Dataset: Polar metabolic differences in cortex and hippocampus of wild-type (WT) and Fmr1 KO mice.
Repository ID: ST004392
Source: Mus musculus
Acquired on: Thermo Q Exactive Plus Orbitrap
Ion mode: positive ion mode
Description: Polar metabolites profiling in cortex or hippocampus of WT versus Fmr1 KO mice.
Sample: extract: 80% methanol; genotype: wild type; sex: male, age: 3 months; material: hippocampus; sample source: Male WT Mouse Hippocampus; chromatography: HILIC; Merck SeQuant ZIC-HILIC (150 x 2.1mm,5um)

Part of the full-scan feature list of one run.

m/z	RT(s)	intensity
829.832	389	1.9e5
889.391	389	1.9e5
112.100	389	1.8e5
246.181	389	1.1e5
150.113	389	6.8e4
260.197	391	6.4e5
267.059	391	2.2e5
957.653	391	1.8e5
732.499	391	1.6e5
398.167	391	7.2e4
344.181	391	6.2e4
829.900	392	3.0e5
829.965	392	2.9e5
246.095	392	2.8e5
778.093	392	2.0e5
217.068	392	1.9e5
732.735	392	1.4e5
302.207	392	1.2e5
270.145	394	3.4e5
217.118	394	2.8e5
227.114	394	2.3e5
197.053	394	2.3e5
778.030	394	1.8e5
777.969	394	1.6e5
957.574	394	1.3e5
130.091	394	1.1e5
384.187	394	8.5e4
786.164	395	6.7e5
160.108	395	6.1e5
234.077	395	5.1e5
310.176	395	4.6e5
240.109	395	3.2e5
778.218	395	3.1e5
830.099	395	2.9e5
257.074	395	2.4e5
260.053	395	1.8e5
257.124	395	1.5e5
527.184	395	1.4e5
273.048	395	1.0e5
156.077	395	8.3e4
